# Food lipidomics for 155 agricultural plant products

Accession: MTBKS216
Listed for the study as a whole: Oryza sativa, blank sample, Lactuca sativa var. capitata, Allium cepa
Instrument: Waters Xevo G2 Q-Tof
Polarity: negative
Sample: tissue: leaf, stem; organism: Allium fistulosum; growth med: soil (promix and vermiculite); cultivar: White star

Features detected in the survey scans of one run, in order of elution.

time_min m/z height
6.45 829.595 2.2e2
6.45 672.463 5.0e2
6.45 767.430 2.7e2
6.45 142.879 2.3e2
6.46 870.644 8.0e2
6.46 766.621 2.4e2
6.47 937.542 4.5e2
6.47 159.974 3.9e2
6.49 608.486 8.2e2
6.49 732.357 5.7e2
6.49 670.459 4.7e2
6.49 102.930 2.4e2
6.50 842.591 3.8e2
6.50 828.637 1.9e2
6.51 199.806 5.8e2
6.51 733.347 3.6e2
6.51 162.837 1.9e2
6.53 123.056 4.0e2
6.53 765.627 2.1e2
6.53 954.616 2.0e2
6.54 671.542 7.0e2
6.54 623.484 5.7e2
6.54 707.448 2.7e2
6.55 693.443 5.7e2
6.55 691.443 5.0e2
6.55 655.477 2.4e2
6.55 657.529 2.2e2
6.55 904.656 2.0e2
6.57 219.843 6.2e2
6.57 465.473 2.6e2
6.58 685.477 7.7e2
6.58 857.668 4.5e2
6.58 630.564 2.6e2
6.58 819.545 2.2e2
6.59 764.609 4.9e2
6.59 793.652 3.3e2
6.59 779.691 3.3e2
6.60 778.705 3.8e2
6.60 1441.924 2.3e2
6.60 733.446 2.1e2
6.60 755.437 2.0e2
6.61 221.844 4.9e2
6.61 673.485 2.3e2
6.62 880.685 3.2e2
6.63 1445.923 3.6e2
6.64 826.712 7.7e2
6.64 878.689 4.7e2
6.64 904.694 4.5e2
6.64 644.559 3.8e2
6.64 879.665 7.8e2
6.64 870.626 7.3e2
6.64 672.469 6.3e2
6.64 142.878 4.7e2
6.65 693.453 6.1e2
6.65 802.559 7.7e2
6.65 101.935 2.5e2
6.65 782.678 2.3e2
6.66 889.710 6.4e2
6.66 195.815 4.5e2
6.66 696.475 4.3e2
6.66 747.489 2.7e2
6.66 855.679 6.4e2
6.66 643.531 4.6e2
6.66 631.599 2.5e2
6.66 160.843 2.2e2
6.67 878.677 4.8e2
6.67 938.545 3.0e2
6.67 1086.791 2.1e2
6.67 752.681 1.9e2
6.67 320.716 3.6e2
6.67 257.819 2.6e2
6.68 827.637 4.0e2
6.68 827.708 3.6e2
6.68 826.572 3.4e2
6.68 255.822 3.3e2
6.68 106.042 2.9e2
6.68 219.841 3.9e2
6.68 670.450 3.2e2
6.69 914.705 4.2e2
6.69 216.907 2.6e2
6.69 142.882 3.9e2
6.70 197.807 7.2e2
6.70 121.042 2.2e2
6.70 168.991 2.2e2
6.70 586.526 3.6e2
6.70 123.051 3.0e2
6.71 694.450 2.0e2
6.71 670.456 6.9e2
6.71 153.868 2.8e2
6.71 162.841 2.7e2
6.72 148.054 2.4e2
6.72 631.540 5.0e2
6.72 110.037 3.4e2
6.73 1443.939 8.3e2
6.73 195.809 6.6e2
6.73 850.612 4.8e2
6.73 854.666 4.3e2
6.73 322.719 3.6e2
6.73 137.011 2.5e2
6.73 144.881 5.6e2
6.73 632.541 2.7e2
6.73 879.675 2.1e2
6.74 723.496 4.9e2
6.74 1228.876 3.2e2
6.74 1442.935 2.4e2
6.74 826.628 2.1e2
6.75 673.486 3.8e2
6.75 129.937 2.2e2
6.75 159.976 2.1e2
6.75 451.455 4.2e2
6.75 872.633 2.2e2
6.75 148.050 2.1e2
6.75 801.595 2.1e2
6.76 255.816 7.0e2
6.76 940.541 5.6e2
6.76 868.682 4.7e2
6.76 744.654 4.5e2
6.76 1227.877 2.2e2
6.76 585.524 5.9e2
6.76 623.494 4.4e2
6.76 969.522 2.5e2
6.76 691.434 8.2e2
6.76 748.620 4.7e2
6.76 174.948 3.8e2
6.76 913.723 2.7e2
6.76 657.545 2.4e2
6.77 257.815 4.8e2
6.77 1217.853 3.0e2
6.77 742.655 2.7e2
6.77 1228.865 2.3e2
6.77 485.281 2.0e2
6.77 927.520 8.0e2
6.77 809.502 7.9e2
6.77 648.523 7.3e2
6.77 157.933 6.8e2
6.77 505.501 5.4e2
6.77 632.534 4.6e2
6.77 182.839 4.1e2
6.77 139.007 3.7e2
6.77 158.889 2.8e2
6.77 619.487 2.7e2
6.78 691.442 6.8e2
6.78 888.698 5.9e2
6.78 702.627 5.3e2
6.78 929.504 3.7e2
6.78 177.905 3.2e2
6.78 725.571 3.0e2
6.78 784.581 2.8e2
6.78 136.051 2.4e2
6.78 869.690 2.3e2
6.78 1035.815 2.0e2
6.78 452.460 2.0e2
6.78 809.492 7.5e2
6.78 187.940 7.3e2
6.78 622.509 5.6e2
6.78 774.672 5.1e2
6.78 255.824 4.8e2
6.78 673.491 4.5e2
6.78 694.446 4.2e2
6.78 863.652 3.6e2
6.78 738.683 2.2e2
6.79 855.713 4.6e2
6.79 142.884 3.8e2
6.79 113.001 3.7e2
6.79 754.702 2.2e2
6.79 929.523 5.8e2
6.79 651.516 5.5e2
6.79 612.539 5.5e2
6.79 955.533 5.4e2
6.79 658.559 3.1e2
6.79 675.532 2.8e2
6.79 714.499 2.6e2
6.80 928.512 5.4e2
6.80 1447.970 5.3e2
6.80 650.501 3.9e2
6.80 1467.946 3.6e2
6.80 1448.947 3.5e2
6.80 516.459 3.4e2
6.80 231.930 3.4e2
6.80 903.677 3.4e2
6.80 913.705 2.6e2
6.80 942.495 2.0e2
6.80 1034.811 2.0e2
6.80 930.500 2.0e2
6.80 721.460 2.9e2
6.80 1373.007 2.7e2
6.80 159.895 2.4e2
6.80 977.536 2.3e2
6.81 826.561 5.5e2
6.81 517.459 5.3e2
6.81 505.493 5.2e2
6.81 1053.532 3.0e2
6.81 666.414 2.0e2
6.81 1444.928 5.2e2
6.81 856.691 4.7e2
6.81 842.591 2.3e2
6.82 221.842 7.4e2
6.82 857.682 6.0e2
6.82 182.836 4.3e2
6.82 174.957 3.0e2
6.82 226.900 2.8e2
6.82 259.817 2.2e2
6.82 927.510 7.6e2
6.82 199.807 4.5e2
6.82 481.483 4.0e2
6.82 138.023 2.8e2
6.82 712.640 2.0e2
6.82 693.437 8.1e2
6.82 1051.763 4.6e2
6.82 747.633 2.3e2
6.82 613.551 2.0e2
6.83 640.321 7.1e2
6.83 1061.778 5.4e2
6.83 144.881 4.0e2
6.83 257.821 3.9e2
6.83 644.331 3.7e2
6.83 1053.758 3.2e2
6.84 162.841 3.4e2
6.84 694.446 3.4e2
6.84 146.881 2.9e2
6.84 134.893 2.6e2
6.84 771.690 2.3e2
6.84 201.960 2.3e2
6.84 641.340 2.1e2
6.85 1447.953 7.4e2
6.85 1023.464 3.2e2
6.86 199.804 5.5e2
6.87 1025.465 2.5e2
6.87 322.716 3.7e2
6.88 142.884 5.0e2
6.88 1443.935 3.9e2
6.88 320.713 2.2e2
6.89 763.608 3.1e2
6.89 866.622 2.1e2
6.90 697.469 5.8e2
6.90 1060.847 3.9e2
6.92 694.455 2.9e2
6.93 1468.938 3.2e2
6.93 147.057 2.3e2
6.93 926.631 2.2e2
6.93 485.284 2.0e2
6.93 939.558 1.9e2
6.94 1447.952 8.0e2
6.94 952.518 3.8e2
6.94 101.935 2.6e2
6.94 1038.829 2.3e2
6.95 693.450 5.4e2
6.95 1444.933 3.4e2
6.95 148.053 3.2e2
6.95 692.448 2.0e2
6.95 187.942 5.4e2
6.95 199.804 4.6e2
6.95 123.058 2.9e2
6.95 146.880 2.1e2
6.95 870.619 6.0e2
6.95 219.846 5.8e2
6.95 200.858 2.9e2
6.95 748.620 2.8e2
6.95 951.520 2.5e2
6.96 320.717 3.3e2
6.96 159.980 2.6e2
6.96 603.570 2.3e2
6.97 697.480 4.4e2
6.97 696.479 4.2e2
6.97 939.527 2.6e2
6.97 1544.876 2.2e2
6.97 1444.949 4.0e2
6.97 698.495 2.1e2
6.98 767.418 3.3e2
6.99 221.841 5.1e2
6.99 871.615 6.4e2
6.99 1467.948 4.3e2
6.99 219.841 4.0e2
6.99 758.456 3.4e2
6.99 110.041 2.7e2
6.99 257.818 2.5e2
7.00 636.527 4.6e2
7.00 124.049 3.1e2
7.00 883.700 3.1e2
7.00 255.821 3.0e2
7.01 937.522 7.4e2
7.01 127.053 2.8e2
7.01 187.939 2.3e2
7.02 672.470 5.3e2
7.02 801.536 5.2e2
7.02 199.810 3.5e2
7.02 705.560 2.4e2
7.02 106.041 3.1e2
7.03 320.716 5.0e2
7.03 672.479 3.4e2
7.03 882.689 6.2e2
7.03 691.441 4.9e2
7.03 793.617 2.5e2
7.03 144.880 7.4e2
7.03 670.460 5.0e2
7.03 793.600 4.4e2
7.04 480.488 3.5e2
7.04 162.844 4.6e2
7.04 723.481 2.6e2
7.05 1469.933 4.4e2
7.05 1027.754 3.4e2
7.05 952.508 3.6e2
7.05 617.549 3.2e2
7.05 678.530 2.9e2
7.06 870.621 4.0e2
7.06 673.475 3.4e2
7.06 671.596 4.8e2
7.07 137.036 2.7e2
7.07 768.702 2.6e2
7.07 134.038 2.3e2
7.07 139.010 2.2e2
7.07 1037.782 6.0e2
7.07 769.715 2.1e2
7.08 123.056 5.2e2
7.08 144.883 4.6e2
7.08 1470.943 3.4e2
7.08 130.040 2.8e2
7.08 667.562 2.2e2
7.08 199.804 5.2e2
7.08 137.011 3.2e2
7.08 1546.933 3.0e2
7.08 794.623 6.1e2
7.08 160.844 4.3e2
7.08 187.945 2.8e2
7.09 221.839 3.9e2
7.09 853.729 7.9e2
7.10 916.729 5.6e2
7.10 670.449 3.9e2
7.10 938.545 2.8e2
7.10 1468.913 2.5e2
7.10 693.453 5.4e2
7.10 1037.793 2.9e2
7.10 905.706 2.7e2
7.10 324.711 2.4e2
7.11 153.868 2.0e2
7.11 951.508 2.0e2
7.11 109.037 5.1e2
7.11 793.433 2.5e2
7.11 696.462 5.2e2
7.11 667.571 4.4e2
7.11 101.930 2.1e2
7.12 144.883 5.0e2
7.12 697.487 4.7e2
7.12 146.881 3.1e2
7.12 842.594 2.9e2
7.12 142.886 1.9e2
7.12 785.602 4.9e2
7.12 871.617 3.3e2
7.13 1545.933 2.8e2
7.13 127.049 2.5e2
7.13 672.463 4.8e2
7.13 1063.792 4.2e2
7.13 1470.938 3.2e2
7.14 670.448 3.8e2
7.14 221.842 3.2e2
7.14 787.603 2.5e2
7.14 136.049 2.6e2
7.14 123.057 2.3e2
7.14 199.808 3.8e2
7.14 116.926 3.2e2
7.14 696.458 2.8e2
7.14 912.473 2.3e2
7.14 112.995 2.0e2
7.15 324.716 2.5e2
7.16 159.977 2.6e2
7.17 134.038 3.8e2
7.17 124.052 2.6e2
7.17 142.885 2.5e2
7.17 937.539 5.6e2
7.17 320.720 3.8e2
7.17 870.625 3.8e2
7.17 144.881 3.7e2
7.17 842.598 1.9e2
7.18 691.442 4.5e2
7.18 1469.919 6.4e2
7.18 136.053 2.2e2
7.18 219.846 4.4e2
7.18 187.942 3.3e2
7.19 1450.968 5.2e2
7.19 160.842 2.0e2
7.19 938.543 4.2e2
7.19 106.040 2.8e2
7.19 952.520 2.3e2
7.20 802.577 2.3e2
7.20 1546.921 2.1e2
7.20 1469.934 3.4e2
7.20 134.897 2.4e2
7.20 107.026 2.3e2
7.21 819.606 7.1e2
7.21 820.589 3.8e2
7.21 696.478 3.8e2
7.21 937.524 2.8e2
7.21 769.425 2.3e2
7.21 127.049 2.1e2
7.21 1446.954 6.0e2
7.21 853.736 4.7e2
7.21 1423.960 2.4e2
7.22 854.741 4.5e2
7.22 139.006 2.6e2
7.22 115.922 2.6e2
